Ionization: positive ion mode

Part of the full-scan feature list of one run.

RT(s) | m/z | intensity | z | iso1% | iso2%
782 | 634.452 | 1.3e1 | - | - | -
782 | 711.464 | 8.1e0 | - | - | -
782 | 874.493 | 4.1e0 | - | - | -
783 | 115.967 | 3.0e1 | - | - | -
783 | 223.991 | 2.8e1 | - | - | -
783 | 165.989 | 2.4e1 | - | - | -
783 | 340.352 | 1.0e1 | - | - | -
783 | 244.886 | 9.1e0 | - | - | -
783 | 169.985 | 7.1e0 | - | - | -
783 | 101.967 | 7.1e0 | - | - | -
783 | 158.004 | 6.5e0 | - | - | -
783 | 142.994 | 1.8e1 | - | - | -
784 | 385.308 | 2.1e1 | - | - | -
784 | 101.512 | 1.2e1 | - | - | -
784 | 196.000 | 1.1e1 | - | - | -
784 | 185.994 | 6.1e0 | - | - | -
784 | 507.355 | 4.1e0 | - | - | -
784 | 435.262 | 1.9e1 | - | - | -
785 | 186.977 | 4.3e1 | - | - | -
785 | 102.511 | 6.1e0 | - | - | -
786 | 243.895 | 3.9e1 | - | - | -
786 | 874.575 | 5.1e0 | - | - | -
786 | 163.996 | 4.1e0 | - | - | -
786 | 128.958 | 1.6e1 | - | - | -
786 | 433.248 | 1.0e1 | - | - | -
786 | 101.015 | 8.1e0 | - | - | -
786 | 873.526 | 5.1e0 | - | - | -
787 | 517.362 | 5.1e0 | - | - | -
787 | 263.242 | 2.0e1 | - | - | -
787 | 100.014 | 1.5e1 | - | - | -
787 | 144.978 | 1.4e1 | - | - | -
787 | 239.892 | 6.8e0 | - | - | -
788 | 153.985 | 1.0e1 | - | - | -
788 | 417.245 | 3.9e1 | 1 | 26 | -
789 | 140.956 | 1.3e1 | - | - | -
789 | 639.405 | 6.1e0 | - | - | -
789 | 167.988 | 5.1e0 | - | - | -
790 | 242.885 | 9.1e0 | - | - | -
790 | 178.991 | 8.7e0 | - | - | -
790 | 634.445 | 5.1e0 | - | - | -
791 | 300.984 | 1.0e1 | - | - | -
791 | 102.127 | 7.1e0 | - | - | -
791 | 364.357 | 4.1e0 | - | - | -
792 | 243.892 | 3.2e1 | - | - | -
792 | 223.987 | 3.1e1 | - | - | -
792 | 435.251 | 2.1e1 | - | - | -
792 | 100.016 | 1.5e1 | - | - | -
792 | 185.986 | 1.1e1 | - | - | -
792 | 101.512 | 8.5e0 | - | - | -
792 | 639.405 | 6.1e0 | - | - | -
793 | 338.284 | 2.6e1 | - | - | -
793 | 112.966 | 1.1e1 | - | - | -
793 | 101.007 | 7.1e0 | - | - | -
793 | 619.450 | 5.1e0 | - | - | -
793 | 130.968 | 1.2e1 | - | - | -
793 | 155.000 | 1.1e1 | - | - | -
793 | 506.271 | 8.1e0 | - | - | -
793 | 110.518 | 7.1e0 | - | - | -
794 | 145.956 | 2.5e1 | - | - | -
794 | 140.952 | 1.5e1 | - | - | -
794 | 125.971 | 1.4e1 | - | - | -
794 | 429.321 | 9.1e0 | - | - | -
794 | 466.265 | 3.7e1 | - | - | -
794 | 302.981 | 3.4e1 | - | - | -
794 | 113.019 | 3.3e1 | - | - | -
794 | 526.425 | 2.1e1 | - | - | -
794 | 271.099 | 2.0e1 | - | - | -
794 | 570.468 | 1.5e1 | - | - | -
795 | 491.175 | 1.7e1 | - | - | -
795 | 101.012 | 1.7e1 | - | - | -
795 | 540.200 | 1.5e1 | - | - | -
795 | 101.073 | 1.5e1 | - | - | -
795 | 153.996 | 7.1e0 | - | - | -
795 | 268.605 | 7.1e0 | - | - | -
795 | 112.519 | 3.2e1 | - | - | -
795 | 624.213 | 6.1e0 | - | - | -
796 | 117.960 | 1.0e1 | - | - | -
796 | 101.506 | 9.5e0 | - | - | -
796 | 640.126 | 9.1e0 | - | - | -
796 | 158.964 | 3.7e1 | - | - | -
797 | 270.100 | 4.6e1 | - | - | -
797 | 302.986 | 3.6e1 | - | - | -
797 | 137.972 | 1.2e1 | - | - | -
797 | 487.361 | 2.4e1 | - | - | -
797 | 526.443 | 1.6e1 | - | - | -
797 | 966.555 | 1.5e1 | - | - | -
797 | 1023.468 | 6.1e0 | - | - | -
798 | 165.994 | 2.5e1 | - | - | -
798 | 145.952 | 1.9e1 | - | - | -
798 | 245.886 | 1.8e1 | - | - | -
798 | 443.342 | 1.3e1 | - | - | -
798 | 543.204 | 8.1e0 | - | - | -
799 | 505.265 | 4.8e1 | - | - | -
799 | 290.614 | 4.0e1 | - | - | -
799 | 578.213 | 3.2e1 | - | - | -
799 | 130.967 | 1.1e1 | - | - | -
799 | 685.130 | 1.0e1 | - | - | -
799 | 110.972 | 6.1e0 | - | - | -
799 | 271.594 | 7.1e0 | - | - | -
800 | 291.609 | 1.4e1 | - | - | -
800 | 101.511 | 1.1e1 | - | - | -
800 | 354.942 | 9.1e0 | - | - | -
800 | 158.005 | 7.5e0 | - | - | -
800 | 166.992 | 4.1e0 | - | - | -
800 | 536.196 | 2.7e1 | - | - | -
800 | 484.283 | 2.1e1 | - | - | -
800 | 128.953 | 1.3e1 | - | - | -
801 | 487.358 | 2.6e1 | - | - | -
801 | 112.966 | 1.0e1 | - | - | -
801 | 466.274 | 4.2e1 | - | - | -
801 | 165.988 | 2.3e1 | - | - | -
802 | 537.202 | 3.3e1 | - | - | -
802 | 112.520 | 3.2e1 | - | - | -
802 | 223.996 | 2.9e1 | - | - | -
802 | 917.536 | 1.4e1 | - | - | -
802 | 537.191 | 3.7e1 | - | - | -
802 | 448.267 | 2.8e1 | - | - | -
802 | 300.986 | 1.9e1 | - | - | -
802 | 153.968 | 9.1e0 | - | - | -
803 | 482.412 | 1.4e1 | - | - | -
803 | 111.120 | 4.6e0 | - | - | -
803 | 186.980 | 3.9e1 | - | - | -
803 | 115.967 | 3.3e1 | - | - | -
803 | 130.973 | 1.1e1 | - | - | -
803 | 579.220 | 1.1e1 | - | - | -
803 | 102.130 | 7.1e0 | - | - | -
803 | 436.268 | 6.1e0 | - | - | -
803 | 711.185 | 5.9e0 | - | - | -
804 | 101.071 | 1.5e1 | - | - | -
804 | 195.994 | 9.1e0 | - | - | -
804 | 155.961 | 6.1e0 | - | - | -
804 | 336.310 | 9.9e0 | - | - | -
805 | 578.203 | 2.8e1 | - | - | -
805 | 124.961 | 9.0e0 | - | - | -
805 | 243.888 | 3.1e1 | - | - | -
805 | 536.187 | 2.2e1 | - | - | -
805 | 213.888 | 6.1e0 | - | - | -
806 | 290.610 | 3.8e1 | - | - | -
806 | 443.339 | 1.8e1 | - | - | -
806 | 684.148 | 7.1e0 | - | - | -
806 | 146.990 | 6.1e0 | - | - | -
806 | 141.959 | 3.6e1 | - | - | -
806 | 156.992 | 1.8e1 | - | - | -
806 | 526.439 | 1.3e1 | - | - | -
806 | 269.099 | 9.1e0 | - | - | -
806 | 166.988 | 4.1e0 | - | - | -
807 | 245.885 | 2.0e1 | - | - | -
808 | 144.987 | 1.3e1 | - | - | -
808 | 108.024 | 7.1e0 | - | - | -
808 | 153.979 | 5.4e0 | - | - | -
808 | 102.136 | 5.1e0 | - | - | -
808 | 241.891 | 3.6e1 | - | - | -
808 | 417.245 | 2.5e1 | - | - | -
808 | 482.409 | 1.5e1 | - | - | -
809 | 640.136 | 5.1e0 | - | - | -
809 | 271.101 | 2.2e1 | - | - | -
810 | 291.612 | 2.1e1 | - | - | -
810 | 195.998 | 1.2e1 | - | - | -
810 | 579.202 | 1.2e1 | - | - | -
810 | 484.272 | 1.2e1 | - | - | -
810 | 243.887 | 3.2e1 | - | - | -
810 | 448.256 | 2.3e1 | - | - | -
810 | 100.011 | 2.3e1 | - | - | -
810 | 284.916 | 2.0e1 | - | - | -
810 | 142.996 | 1.6e1 | - | - | -
810 | 140.952 | 1.5e1 | - | - | -
810 | 101.507 | 9.1e0 | - | - | -
811 | 448.268 | 2.8e1 | - | - | -
811 | 113.967 | 2.6e1 | - | - | -
811 | 540.189 | 2.3e1 | - | - | -
811 | 145.963 | 2.1e1 | - | - | -
811 | 224.990 | 5.1e0 | - | - | -
812 | 337.277 | 4.6e1 | - | - | -
812 | 443.342 | 2.6e1 | - | - | -
812 | 101.075 | 1.3e1 | - | - | -
812 | 452.417 | 5.1e0 | - | - | -
812 | 111.520 | 4.6e1 | - | - | -
813 | 140.961 | 2.1e1 | - | - | -
813 | 467.284 | 1.0e1 | - | - | -
813 | 100.965 | 7.1e0 | - | - | -
813 | 142.991 | 1.8e1 | - | - | -
813 | 538.198 | 1.6e1 | - | - | -
813 | 263.244 | 1.4e1 | - | - | -
813 | 438.382 | 8.8e0 | - | - | -
813 | 111.117 | 7.1e0 | - | - | -
814 | 302.986 | 3.4e1 | - | - | -
814 | 536.196 | 1.5e1 | - | - | -
814 | 178.996 | 1.3e1 | - | - | -
814 | 274.869 | 8.1e0 | - | - | -
814 | 241.888 | 3.3e1 | - | - | -
814 | 245.892 | 1.5e1 | - | - | -
814 | 196.003 | 9.1e0 | - | - | -
814 | 285.245 | 5.1e0 | - | - | -
815 | 154.975 | 2.8e1 | - | - | -
815 | 291.115 | 1.1e1 | - | - | -
815 | 151.981 | 5.4e0 | - | - | -
815 | 165.988 | 2.3e1 | - | - | -
815 | 101.074 | 1.6e1 | - | - | -
815 | 144.984 | 1.2e1 | - | - | -
815 | 117.969 | 1.1e1 | - | - | -
816 | 313.903 | 1.8e1 | - | - | -
816 | 130.969 | 9.7e0 | - | - | -
816 | 286.911 | 9.1e0 | - | - | -
816 | 111.954 | 6.1e0 | - | - | -
816 | 337.283 | 4.7e1 | - | - | -
817 | 143.962 | 4.8e1 | - | - | -
817 | 138.975 | 1.1e1 | - | - | -
817 | 110.522 | 7.1e0 | - | - | -
817 | 102.132 | 6.1e0 | - | - | -
817 | 223.992 | 3.5e1 | - | - | -
818 | 101.507 | 1.5e1 | - | - | -
818 | 115.965 | 2.3e1 | - | - | -
818 | 277.209 | 1.6e1 | - | - | -
818 | 156.988 | 1.2e1 | - | - | -
819 | 243.887 | 3.4e1 | - | - | -
819 | 290.613 | 3.2e1 | - | - | -
819 | 536.191 | 2.2e1 | - | - | -
819 | 125.973 | 1.3e1 | - | - | -
820 | 302.981 | 3.3e1 | - | - | -
820 | 158.963 | 2.6e1 | - | - | -
820 | 182.964 | 4.2e1 | - | - | -
820 | 417.247 | 3.1e1 | - | - | -
821 | 448.265 | 2.4e1 | - | - | -
821 | 578.196 | 2.3e1 | - | - | -
821 | 536.204 | 1.3e1 | - | - | -
821 | 102.127 | 1.1e1 | - | - | -
821 | 680.151 | 8.1e0 | - | - | -
821 | 561.400 | 7.3e0 | - | - | -
821 | 457.235 | 6.1e0 | - | - | -
821 | 145.961 | 2.1e1 | - | - | -
821 | 154.969 | 1.8e1 | - | - | -
821 | 304.987 | 1.7e1 | - | - | -
822 | 178.989 | 1.1e1 | - | - | -
822 | 300.972 | 1.0e1 | - | - | -
822 | 155.965 | 7.1e0 | - | - | -
822 | 140.960 | 1.9e1 | - | - | -
822 | 256.916 | 1.7e1 | - | - | -
823 | 241.890 | 3.6e1 | - | - | -
823 | 144.989 | 1.6e1 | - | - | -
823 | 286.911 | 1.0e1 | - | - | -
823 | 524.383 | 2.2e1 | - | - | -
823 | 399.310 | 1.3e1 | - | - | -
823 | 109.024 | 6.1e0 | - | - | -
824 | 100.955 | 5.1e0 | - | - | -
824 | 185.995 | 5.1e0 | - | - | -
825 | 243.892 | 4.3e1 | - | - | -
825 | 103.955 | 6.1e0 | - | - | -
826 | 142.994 | 2.3e1 | - | - | -
826 | 100.014 | 2.2e1 | - | - | -
826 | 137.973 | 1.4e1 | - | - | -
826 | 491.171 | 1.1e1 | - | - | -
826 | 451.382 | 5.1e0 | - | - | -
826 | 795.546 | 7.1e0 | - | - | -
826 | 164.005 | 5.1e0 | - | - | -
827 | 312.269 | 2.7e1 | - | - | -
827 | 125.970 | 1.5e1 | - | - | -
827 | 244.884 | 9.1e0 | - | - | -
827 | 160.982 | 6.1e0 | - | - | -
827 | 707.524 | 4.1e0 | - | - | -
827 | 272.883 | 5.1e0 | - | - | -
828 | 245.883 | 2.2e1 | - | - | -
829 | 165.991 | 2.4e1 | - | - | -
829 | 319.293 | 7.1e0 | - | - | -
829 | 537.216 | 6.1e0 | - | - | -
829 | 243.891 | 4.7e1 | - | - | -
830 | 137.968 | 2.1e1 | - | - | -
830 | 438.394 | 1.5e1 | - | - | -
830 | 707.483 | 6.1e0 | - | - | -
831 | 141.960 | 3.9e1 | - | - | -
831 | 115.965 | 2.4e1 | - | - | -
831 | 141.000 | 4.2e1 | - | - | -
831 | 112.961 | 9.1e0 | - | - | -
831 | 102.129 | 8.1e0 | - | - | -
831 | 124.966 | 7.1e0 | - | - | -
831 | 363.321 | 7.1e0 | - | - | -
832 | 153.961 | 7.1e0 | - | - | -
832 | 146.986 | 7.0e0 | - | - | -
832 | 751.527 | 6.6e0 | - | - | -
832 | 102.038 | 5.1e0 | - | - | -
832 | 286.910 | 1.4e1 | - | - | -
833 | 165.996 | 2.3e1 | - | - | -
833 | 156.994 | 1.6e1 | - | - | -
833 | 117.960 | 1.2e1 | - | - | -
833 | 102.086 | 5.1e0 | - | - | -
834 | 112.519 | 3.5e1 | - | - | -
835 | 186.978 | 4.6e1 | - | - | -
835 | 113.966 | 2.8e1 | - | - | -
835 | 101.509 | 9.1e0 | - | - | -
835 | 138.976 | 1.7e1 | - | - | -
836 | 438.368 | 9.3e0 | - | - | -
836 | 418.237 | 8.1e0 | - | - | -
836 | 101.071 | 2.2e1 | - | - | -
837 | 223.997 | 3.8e1 | - | - | -
837 | 140.998 | 4.5e1 | - | - | -
837 | 128.954 | 1.0e1 | - | - | -
837 | 552.544 | 5.1e0 | - | - | -
837 | 126.965 | 5.1e0 | - | - | -
838 | 185.987 | 9.1e0 | - | - | -
838 | 114.015 | 1.3e1 | - | - | -
838 | 215.897 | 5.1e0 | - | - | -
839 | 141.986 | 4.4e1 | - | - | -
839 | 113.017 | 3.8e1 | - | - | -
839 | 165.987 | 2.1e1 | - | - | -
839 | 658.523 | 9.1e0 | - | - | -
839 | 114.021 | 1.2e1 | - | - | -
839 | 111.977 | 7.1e0 | - | - | -
840 | 108.024 | 5.2e0 | - | - | -
840 | 312.265 | 5.1e0 | - | - | -
840 | 337.281 | 2.3e1 | - | - | -
840 | 109.520 | 7.1e0 | - | - | -
841 | 795.535 | 1.2e1 | - | - | -
841 | 100.013 | 1.9e1 | - | - | -
841 | 112.104 | 6.1e0 | - | - | -
842 | 658.506 | 1.4e1 | - | - | -
842 | 101.011 | 1.1e1 | - | - | -
842 | 790.591 | 7.1e0 | - | - | -
843 | 223.991 | 3.4e1 | - | - | -
843 | 149.033 | 5.3e0 | - | - | -
843 | 241.888 | 2.9e1 | - | - | -
843 | 158.968 | 2.2e1 | - | - | -
843 | 101.076 | 1.7e1 | - | - | -
844 | 115.968 | 2.8e1 | - | - | -
844 | 270.599 | 1.7e1 | - | - | -
844 | 224.995 | 1.0e1 | - | - | -
844 | 526.424 | 1.0e1 | - | - | -
844 | 128.954 | 7.1e0 | - | - | -
845 | 352.326 | 3.7e1 | - | - | -
845 | 312.263 | 2.1e1 | - | - | -
845 | 272.101 | 1.2e1 | - | - | -
845 | 100.958 | 6.1e0 | - | - | -
845 | 448.265 | 4.7e1 | - | - | -
845 | 506.264 | 1.5e1 | - | - | -
846 | 336.157 | 3.3e1 | - | - | -
846 | 483.281 | 2.5e1 | - | - | -
846 | 185.990 | 1.4e1 | - | - | -
846 | 112.080 | 5.3e0 | - | - | -
846 | 333.157 | 3.6e1 | - | - | -
846 | 245.892 | 1.7e1 | - | - | -
847 | 537.206 | 2.8e1 | - | - | -
847 | 142.992 | 1.9e1 | - | - | -
847 | 102.505 | 6.1e0 | - | - | -
847 | 578.200 | 2.2e1 | - | - | -
847 | 291.116 | 7.1e0 | - | - | -
848 | 141.958 | 3.7e1 | - | - | -
848 | 537.190 | 2.4e1 | - | - | -
848 | 101.072 | 2.0e1 | - | - | -
848 | 452.398 | 1.7e1 | - | - | -
848 | 235.176 | 1.1e1 | - | - | -
848 | 243.225 | 1.0e1 | - | - | -
848 | 243.895 | 4.6e1 | - | - | -
848 | 113.966 | 2.6e1 | - | - | -
848 | 145.960 | 2.1e1 | - | - | -
848 | 309.109 | 8.1e0 | - | - | -
849 | 269.093 | 1.5e1 | - | - | -
849 | 158.961 | 1.6e1 | - | - | -
849 | 138.980 | 1.5e1 | - | - | -
849 | 313.918 | 1.5e1 | - | - | -
849 | 114.017 | 1.1e1 | - | - | -
849 | 124.963 | 6.3e0 | - | - | -
850 | 101.007 | 6.1e0 | - | - | -
850 | 354.926 | 5.7e0 | - | - | -
850 | 702.541 | 1.9e1 | - | - | -
850 | 102.130 | 1.0e1 | - | - | -
850 | 687.146 | 9.1e0 | - | - | -
851 | 223.991 | 3.8e1 | - | - | -
851 | 165.995 | 2.3e1 | - | - | -
851 | 614.483 | 1.4e1 | - | - | -
851 | 658.527 | 1.0e1 | - | - | -
851 | 125.970 | 9.1e0 | - | - | -
851 | 496.437 | 5.1e0 | - | - | -
851 | 154.972 | 1.7e1 | - | - | -
852 | 159.972 | 6.6e0 | - | - | -
852 | 109.521 | 6.2e0 | - | - | -
852 | 290.612 | 2.1e1 | - | - | -
852 | 506.269 | 1.1e1 | - | - | -
853 | 417.252 | 1.4e1 | - | - | -
853 | 195.993 | 6.6e0 | - | - | -
853 | 242.890 | 6.1e0 | - | - | -
853 | 271.095 | 3.0e1 | - | - | -
853 | 142.994 | 2.1e1 | - | - | -
853 | 114.010 | 8.3e0 | - | - | -
853 | 102.510 | 6.1e0 | - | - | -
854 | 269.096 | 1.0e1 | - | - | -
854 | 223.995 | 3.2e1 | - | - | -
854 | 531.405 | 3.0e1 | - | - | -
854 | 178.992 | 1.1e1 | - | - | -
855 | 290.615 | 2.4e1 | - | - | -
855 | 526.435 | 2.1e1 | - | - | -
855 | 542.202 | 1.7e1 | - | - | -
855 | 384.190 | 8.1e0 | - | - | -
855 | 124.964 | 7.1e0 | - | - | -
855 | 141.959 | 4.1e1 | - | - | -
855 | 115.966 | 3.2e1 | - | - | -
855 | 145.955 | 2.2e1 | - | - | -
855 | 100.016 | 1.7e1 | - | - | -
855 | 101.011 | 1.2e1 | - | - | -
856 | 271.100 | 3.2e1 | - | - | -
856 | 241.891 | 3.1e1 | - | - | -
856 | 537.197 | 2.2e1 | - | - | -
856 | 113.523 | 7.1e0 | - | - | -
